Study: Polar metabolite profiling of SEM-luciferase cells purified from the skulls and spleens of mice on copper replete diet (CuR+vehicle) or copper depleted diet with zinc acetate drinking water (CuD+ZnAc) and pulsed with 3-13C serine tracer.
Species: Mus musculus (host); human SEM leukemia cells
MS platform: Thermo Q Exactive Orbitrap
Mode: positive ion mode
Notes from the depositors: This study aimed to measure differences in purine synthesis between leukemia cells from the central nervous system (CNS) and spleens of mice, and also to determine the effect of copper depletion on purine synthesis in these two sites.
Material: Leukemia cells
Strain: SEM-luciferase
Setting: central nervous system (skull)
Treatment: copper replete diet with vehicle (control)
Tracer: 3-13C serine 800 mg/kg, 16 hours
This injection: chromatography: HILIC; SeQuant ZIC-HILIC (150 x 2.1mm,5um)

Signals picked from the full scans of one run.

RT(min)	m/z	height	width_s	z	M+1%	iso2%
8.29	449.024	1.0e6	22	-	-	-
8.29	487.063	4.6e5	11	-	-	-
8.29	116.034	3.7e5	7	-	-	-
8.29	526.397	3.2e5	9	-	-	-
8.29	620.093	2.7e5	7	-	-	-
8.31	261.137	1.4e6	13	-	-	-
8.31	105.104	9.0e5	29	-	-	-
8.31	612.073	4.4e5	6	-	-	-
8.31	476.041	3.3e5	14	-	-	-
8.31	163.977	2.6e5	11	-	-	-
8.33	249.102	5.3e5	31	-	-	-
8.33	723.115	5.2e5	13	-	-	-
8.33	549.566	4.9e5	9	-	-	-
8.33	217.063	4.5e5	17	-	-	-
8.33	111.055	2.9e5	15	-	-	-
8.33	362.060	2.8e5	9	-	-	-
8.33	237.001	2.3e5	8	-	-	-
8.35	424.562	6.0e5	10	-	-	-
8.35	301.102	5.2e5	9	-	-	-
8.35	104.079	4.4e5	10	-	-	-
8.35	206.064	2.9e5	13	-	-	-
8.35	306.252	2.8e5	16	-	-	-
8.35	302.042	2.4e5	7	-	-	-
8.35	281.131	2.1e5	10	-	-	-
8.37	198.052	1.2e6	13	-	-	-
8.37	159.028	4.5e5	21	-	-	-
8.37	189.086	3.8e5	13	-	-	-
8.37	630.048	3.4e5	31	-	-	-
8.37	337.065	2.6e5	9	-	-	-
8.37	104.116	2.5e5	9	-	-	-
8.37	104.100	2.3e5	5	-	-	-
8.37	370.078	2.0e5	9	-	-	-
8.39	323.131	1.1e6	13	-	-	-
8.39	344.049	8.6e5	11	-	-	-
8.39	113.023	5.7e5	22	-	-	-
8.39	521.960	5.1e5	29	-	-	-
8.39	336.997	4.9e5	29	-	-	-
8.39	101.016	4.4e5	14	-	-	-
8.39	362.044	3.5e5	16	-	-	-
8.39	377.068	3.4e5	13	-	-	-
8.39	112.050	2.6e5	11	-	-	-
8.39	83.270	2.3e5	19	-	-	-
8.41	361.166	1.5e6	17	-	-	-
8.41	104.135	5.6e5	26	-	-	-
8.41	360.044	4.9e5	13	-	-	-
8.41	354.113	4.4e5	11	-	-	-
8.41	486.042	4.2e5	21	-	-	-
8.41	114.091	3.2e5	17	-	-	-
8.41	272.164	3.1e5	14	-	-	-
8.41	210.059	2.9e5	10	-	-	-
8.41	611.052	1.8e5	6	-	-	-
8.43	270.046	1.4e6	29	-	-	-
8.43	224.055	8.8e5	8	-	-	-
8.43	412.019	5.4e5	11	-	-	-
8.43	394.057	4.2e5	21	-	-	-
8.43	136.039	3.8e5	13	-	-	-
8.43	204.085	3.3e5	14	-	-	-
8.43	253.086	2.6e5	11	-	-	-
8.43	198.075	2.3e5	7	-	-	-
8.45	378.064	1.2e6	17	1	22	-
8.45	158.153	1.0e6	14	-	-	-
8.45	191.065	9.5e5	18	-	-	-
8.45	333.093	9.3e5	15	-	-	-
8.45	342.087	5.9e5	14	-	-	-
8.45	104.078	5.6e5	13	-	-	-
8.45	211.069	5.2e5	11	-	-	-
8.45	339.329	4.4e5	21	-	-	-
8.45	365.087	3.5e5	7	-	-	-
8.45	789.587	3.4e5	21	-	-	-
8.45	104.114	3.1e5	11	-	-	-
8.45	461.057	3.0e5	6	-	-	-
8.45	195.068	2.9e5	7	-	-	-
8.45	144.065	2.6e5	8	-	-	-
8.45	278.115	2.6e5	7	-	-	-
8.45	257.070	2.5e5	6	-	-	-
8.46	290.077	1.3e6	9	-	-	-
8.46	393.083	9.5e5	13	-	-	-
8.46	308.086	8.9e5	7	-	-	-
8.46	395.003	6.5e5	7	-	-	-
8.46	270.002	5.8e5	6	-	-	-
8.46	361.155	5.0e5	9	-	-	-
8.46	74.023	4.9e5	11	-	-	-
8.46	383.020	4.6e5	10	-	-	-
8.46	199.020	4.5e5	15	-	-	-
8.46	263.079	4.4e5	13	-	-	-
8.46	134.057	3.9e5	9	-	-	-
8.46	596.015	3.9e5	7	-	-	-
8.46	218.063	3.6e5	10	-	-	-
8.46	101.016	3.3e5	6	-	-	-
8.46	120.080	2.8e5	7	-	-	-
8.46	111.074	2.8e5	11	-	-	-
8.46	332.909	2.3e5	10	-	-	-
8.46	367.046	2.3e5	14	-	-	-
8.48	235.088	1.2e6	14	-	-	-
8.48	168.043	1.0e6	13	-	-	-
8.48	464.986	1.0e6	6	-	-	-
8.48	74.060	9.6e5	13	-	-	-
8.48	413.975	9.3e5	5	-	-	-
8.48	284.070	8.0e5	14	-	-	-
8.48	333.056	7.3e5	9	-	-	-
8.48	190.070	6.9e5	11	-	-	-
8.48	347.055	6.7e5	9	-	-	-
8.48	425.021	5.7e5	16	-	-	-
8.48	388.009	5.2e5	15	-	-	-
8.48	157.060	4.5e5	9	-	-	-
8.48	348.074	4.1e5	8	-	-	-
8.48	233.072	4.0e5	18	-	-	-
8.48	276.062	4.0e5	16	-	-	-
8.48	438.353	2.6e5	14	-	-	-
8.48	380.148	2.5e5	5	-	-	-
8.48	663.419	2.3e5	10	-	-	-
8.50	567.016	1.4e6	6	-	-	-
8.50	390.998	1.3e6	7	-	-	-
8.50	339.984	1.1e6	6	-	-	-
8.50	247.086	9.2e5	7	-	-	-
8.50	268.096	6.1e5	11	-	-	-
8.50	360.133	4.3e5	17	-	-	-
8.50	245.071	3.8e5	9	-	-	-
8.50	179.043	3.4e5	22	-	-	-
8.50	73.273	3.2e5	6	-	-	-
8.50	87.044	2.9e5	10	-	-	-
8.50	196.060	2.7e5	9	-	-	-
8.50	488.327	2.5e5	5	-	-	-
8.50	216.047	2.3e5	6	-	-	-
8.50	344.211	2.0e5	7	-	-	-
8.52	522.019	1.2e6	9	-	-	-
8.52	105.104	9.3e5	10	-	-	-
8.52	460.026	4.9e5	6	-	-	-
8.52	176.055	4.0e5	14	-	-	-
8.52	227.099	2.9e5	11	-	-	-
8.54	683.076	1.0e6	5	-	-	-
8.54	511.036	1.0e6	10	-	-	-
8.54	788.106	8.0e5	9	-	-	-
8.54	104.078	5.5e5	8	-	-	-
8.54	472.007	3.5e5	7	-	-	-
8.54	104.136	3.4e5	14	-	-	-
8.56	463.072	1.4e6	8	-	-	-
8.56	529.025	1.4e6	7	-	-	-
8.56	478.012	1.2e6	8	-	-	-
8.56	508.077	9.0e5	7	-	-	-
8.56	491.070	5.9e5	10	-	-	-
8.56	473.132	5.7e5	6	-	-	-
8.56	523.070	4.8e5	6	-	-	-
8.58	786.066	1.3e6	6	-	-	-
8.58	148.036	7.2e5	11	-	-	-
8.58	287.045	7.0e5	14	-	-	-
8.58	373.056	6.7e5	10	-	-	-
8.58	333.046	5.9e5	9	-	-	-
8.60	603.078	1.3e6	7	-	-	-
8.60	676.024	8.7e5	9	-	-	-
8.60	486.115	7.6e5	5	-	-	-
8.60	328.067	6.9e5	14	-	-	-
8.60	136.063	6.9e5	9	-	-	-
8.60	155.010	5.6e5	41	-	-	-
8.60	764.107	5.6e5	8	-	-	-
8.60	346.999	4.6e5	6	-	-	-
8.62	529.052	1.5e6	11	-	-	-
8.62	482.061	1.5e6	13	-	-	-
8.62	353.010	1.4e6	14	-	-	-
8.62	625.117	1.2e6	6	-	-	-
8.62	85.028	1.2e6	17	-	-	-
8.62	351.017	1.1e6	9	-	-	-
8.62	118.061	9.5e5	19	-	-	-
8.62	497.039	7.8e5	16	-	-	-
8.62	295.102	7.3e5	7	-	-	-
8.62	502.035	6.1e5	14	-	-	-
8.62	141.138	6.0e5	7	-	-	-
8.62	80.049	5.2e5	17	-	-	-
8.64	844.118	1.4e6	8	-	-	-
8.64	98.983	1.2e6	6	-	-	-
8.64	172.059	8.5e5	15	-	-	-
8.64	335.023	7.9e5	14	-	-	-
8.64	309.076	7.6e5	10	-	-	-
8.64	518.070	7.1e5	14	-	-	-
8.64	726.984	4.3e5	13	-	-	-
8.64	75.031	3.9e5	15	-	-	-
8.66	148.074	1.1e6	8	-	-	-
8.66	156.041	1.1e6	19	-	-	-
8.66	440.056	8.1e5	11	-	-	-
8.66	828.139	5.8e5	8	-	-	-
8.66	349.039	4.8e5	9	-	-	-
8.67	331.056	1.5e6	13	-	-	-
8.67	645.070	1.4e6	10	-	-	-
8.67	222.026	1.0e6	17	-	-	-
8.67	532.124	1.0e6	8	-	-	-
8.67	846.159	1.0e6	10	-	-	-
8.67	86.096	8.8e5	8	-	-	-
8.67	91.714	5.7e5	23	-	-	-
8.67	184.046	5.2e5	11	-	-	-
8.69	697.143	1.5e6	9	-	-	-
8.69	130.053	1.4e6	13	-	-	-
8.69	623.114	7.0e5	6	-	-	-
8.69	359.033	7.0e5	13	-	-	-
8.69	213.096	6.8e5	13	-	-	-
8.69	71.073	4.0e5	17	-	-	-
8.71	148.047	1.3e6	17	-	-	-
8.71	390.062	1.2e6	17	-	-	-
8.71	440.599	1.1e6	7	-	-	-
8.71	166.026	8.5e5	16	-	-	-
8.71	353.092	6.8e5	11	-	-	-
8.71	91.713	5.8e5	26	-	-	-
8.71	117.065	5.4e5	13	-	-	-
8.71	101.070	5.2e5	33	-	-	-
8.73	389.102	1.3e6	13	-	-	-
8.73	395.139	1.2e6	9	-	-	-
8.73	384.095	1.1e6	14	-	-	-
8.73	681.165	9.7e5	10	-	-	-
8.73	729.132	8.8e5	11	-	-	-
8.73	647.112	6.6e5	9	-	-	-
8.73	148.079	6.3e5	13	-	-	-
8.73	476.134	5.4e5	8	-	-	-
8.73	148.094	4.9e5	6	-	-	-
8.75	421.089	1.2e6	8	-	-	-
8.75	228.087	1.0e6	31	-	-	-
8.75	339.092	9.4e5	15	-	-	-
8.75	550.171	7.1e5	7	-	-	-
8.75	150.075	6.8e5	11	-	-	-
8.75	352.304	5.1e5	9	-	-	-
8.75	361.040	4.4e5	11	-	-	-
8.77	548.108	9.6e5	15	-	-	-
8.77	110.056	8.8e5	11	-	-	-
8.77	550.049	6.8e5	10	-	-	-
8.77	120.101	5.8e5	16	-	-	-
8.79	149.066	1.1e6	5	-	-	-
8.79	533.048	9.8e5	19	-	-	-
8.79	263.046	6.7e5	6	-	-	-
8.79	162.112	5.3e5	13	-	-	-
8.79	141.017	4.2e5	17	-	-	-
8.79	182.080	3.2e5	23	-	-	-
8.81	431.093	1.1e6	9	-	-	-
8.81	506.107	1.0e6	7	-	-	-
8.81	184.091	8.4e5	14	-	-	-
8.81	464.053	7.0e5	11	-	-	-
8.81	403.008	6.4e5	7	-	-	-
8.81	111.055	4.7e5	23	-	-	-
8.81	813.117	4.7e5	11	-	-	-
8.81	339.328	4.3e5	9	-	-	-
8.81	117.073	4.1e5	21	-	-	-
8.83	345.089	7.5e5	15	-	-	-
8.83	391.139	6.4e5	9	-	-	-
8.83	211.069	6.1e5	30	-	-	-
8.83	488.328	5.1e5	27	-	-	-
8.83	161.128	3.8e5	8	-	-	-
8.83	220.078	3.7e5	21	-	-	-
8.85	158.153	1.2e6	10	-	-	-
8.85	359.152	9.9e5	10	-	-	-
8.85	871.172	7.4e5	13	-	-	-
8.85	449.090	5.4e5	11	-	-	-
8.85	176.055	4.6e5	41	-	-	-
8.85	258.046	2.6e5	7	-	-	-
8.86	234.151	7.1e5	15	-	-	-
8.86	485.100	6.8e5	15	-	-	-
8.86	363.171	4.2e5	14	-	-	-
8.86	176.088	3.8e5	14	-	-	-
8.86	251.090	3.6e5	7	-	-	-
8.86	142.049	3.5e5	15	-	-	-
8.86	159.129	3.3e5	14	-	-	-
8.88	691.104	1.4e6	15	1	20	-
8.88	351.182	1.2e6	9	-	-	-
8.88	631.052	5.5e5	16	-	-	-
8.88	164.091	4.6e5	14	-	-	-
8.88	210.078	3.3e5	33	-	-	-
8.90	139.055	1.4e6	11	-	-	-
8.90	141.065	1.3e6	9	-	-	-
8.90	835.075	1.0e6	16	-	-	-
8.90	76.458	7.8e5	15	-	-	-
8.90	130.097	6.2e5	14	-	-	-
8.90	271.096	4.4e5	22	-	-	-
8.90	402.132	3.9e5	14	-	-	-
8.90	405.175	3.5e5	16	-	-	-
8.90	482.375	3.3e5	50	-	-	-
8.90	86.060	3.1e5	34	-	-	-
8.90	76.570	2.2e5	9	-	-	-
8.92	160.073	1.3e6	14	-	-	-
8.92	74.023	1.3e6	10	-	-	-
8.92	347.001	1.1e6	16	-	-	-
8.92	806.093	8.7e5	11	-	-	-
8.92	133.097	8.2e5	17	-	-	-
8.92	76.457	6.4e5	16	-	-	-
8.92	850.042	5.3e5	10	-	-	-
8.92	300.092	5.1e5	21	-	-	-
8.92	682.129	4.8e5	11	-	-	-
8.92	177.032	3.7e5	15	-	-	-
8.94	176.094	1.4e6	15	-	-	-
8.94	158.092	8.9e5	14	-	-	-
8.94	563.088	4.6e5	19	-	-	-
8.94	157.060	4.4e5	14	-	-	-
8.94	505.338	3.8e5	13	-	-	-
8.94	167.048	3.3e5	13	-	-	-
8.94	117.102	2.1e5	14	-	-	-
8.96	184.140	8.9e5	27	-	-	-
8.96	128.017	5.7e5	19	-	-	-
8.96	318.163	4.1e5	8	-	-	-
8.96	420.062	3.4e5	16	-	-	-
8.96	148.108	3.0e5	16	-	-	-
8.96	506.103	2.3e5	5	-	-	-
8.98	681.134	1.2e6	11	-	-	-
8.98	141.065	9.3e5	6	-	-	-
8.98	510.034	9.2e5	17	-	-	-
8.98	540.040	6.7e5	16	-	-	-
8.98	272.992	6.2e5	21	-	-	-
8.98	632.046	4.4e5	15	-	-	-
8.98	851.046	4.4e5	7	-	-	-
8.98	176.166	4.3e5	9	-	-	-
8.98	120.044	2.8e5	7	-	-	-
8.98	529.041	2.7e5	13	-	-	-
9.00	100.112	1.3e6	82	-	-	-
9.00	376.007	1.1e6	15	-	-	-
9.00	542.991	7.7e5	17	-	-	-
9.00	310.101	6.3e5	14	-	-	-
9.00	437.067	5.9e5	14	-	-	-
9.00	126.266	5.7e5	15	-	-	-
9.00	839.119	3.6e5	9	-	-	-
9.02	419.059	1.5e6	16	-	-	-
9.02	863.039	1.0e6	11	-	-	-
9.02	306.046	7.4e5	13	-	-	-
9.02	530.073	5.3e5	13	-	-	-
9.02	454.093	5.0e5	15	-	-	-
9.02	340.972	4.5e5	11	-	-	-
9.02	488.013	3.2e5	8	-	-	-
9.02	222.026	2.5e5	18	-	-	-
9.04	613.125	4.1e5	11	-	-	-
9.04	276.186	3.7e5	39	-	-	-
9.06	538.043	1.1e6	13	-	-	-
9.06	390.968	8.8e5	11	-	-	-
9.06	392.965	6.1e5	11	-	-	-
9.06	284.043	6.1e5	16	-	-	-
9.06	302.052	5.9e5	15	-	-	-
9.06	428.359	4.6e5	36	-	-	-
9.06	356.070	4.3e5	16	-	-	-
9.06	526.397	3.9e5	54	-	-	-
9.06	98.096	3.1e5	24	-	-	-
9.06	387.168	2.4e5	8	-	-	-
9.07	528.988	1.0e6	9	-	-	-
9.07	378.050	6.9e5	17	-	-	-
9.07	530.987	6.8e5	8	-	-	-
9.07	298.024	6.8e5	8	-	-	-
9.07	320.060	4.0e5	11	-	-	-
9.07	321.040	3.9e5	10	-	-	-
9.07	504.031	3.5e5	10	-	-	-
9.07	378.971	3.4e5	9	-	-	-
9.07	302.232	3.1e5	36	-	-	-
9.07	264.039	3.0e5	32	-	-	-
9.07	400.232	2.8e5	36	-	-	-
9.07	272.009	2.6e5	19	-	-	-
9.07	784.551	2.3e5	19	-	-	-
9.09	854.048	1.3e6	15	-	-	-
9.09	502.035	5.4e5	16	-	-	-
9.09	542.039	4.3e5	11	-	-	-
9.09	394.961	3.3e5	11	-	-	-
9.09	482.168	3.0e5	10	-	-	-
9.09	330.032	2.5e5	14	-	-	-
9.09	347.055	2.1e5	10	-	-	-
9.11	164.055	7.1e5	15	-	-	-
9.11	376.974	5.6e5	9	-	-	-
9.11	352.304	5.4e5	22	-	-	-
9.11	309.117	4.5e5	22	-	-	-
9.11	214.045	4.5e5	11	-	-	-
9.11	190.047	4.0e5	11	-	-	-
9.11	97.027	3.3e5	24	-	-	-
9.11	205.084	3.2e5	37	-	-	-
9.11	518.223	3.0e5	40	-	-	-
9.11	331.039	2.6e5	14	-	-	-
9.11	321.079	2.5e5	7	-	-	-
9.11	475.000	2.2e5	7	-	-	-
9.13	521.995	1.3e6	11	-	-	-
9.13	457.277	1.2e6	202	-	-	-
9.13	522.102	7.1e5	15	-	-	-
9.13	238.087	6.8e5	10	-	-	-
9.13	328.111	4.4e5	13	-	-	-
9.13	176.139	3.8e5	24	-	-	-
9.13	263.046	3.6e5	19	-	-	-
9.13	339.329	3.6e5	31	-	-	-
9.13	164.073	3.6e5	17	-	-	-
9.13	843.099	3.5e5	9	-	-	-
9.13	613.074	3.3e5	15	-	-	-
9.13	853.049	3.0e5	9	-	-	-
9.13	429.954	2.5e5	23	-	-	-
9.13	80.973	2.3e5	10	-	-	-
9.13	351.134	2.1e5	17	-	-	-
9.13	433.051	2.0e5	8	-	-	-
9.15	600.015	9.5e5	13	-	-	-
9.15	533.048	9.0e5	16	1	35	-
9.15	344.211	3.0e5	68	-	-	-
9.15	290.259	2.5e5	26	-	-	-
9.17	782.008	6.5e5	13	-	-	-
9.17	264.032	5.2e5	14	-	-	-
9.17	723.479	2.5e5	24	-	-	-
9.17	698.988	1.6e5	6	-	-	-
9.19	511.064	1.0e6	13	-	-	-
9.19	497.025	9.9e5	14	-	-	-
9.19	612.071	9.4e5	14	-	-	-
9.19	472.067	7.8e5	13	-	-	-
9.19	838.092	6.3e5	9	-	-	-
9.19	371.978	6.0e5	16	-	-	-
9.19	603.098	4.4e5	16	-	-	-
9.19	784.006	4.4e5	11	-	-	-
9.19	361.035	4.2e5	14	-	-	-
9.19	263.042	3.4e5	25	-	-	-
9.19	621.997	3.1e5	11	-	-	-
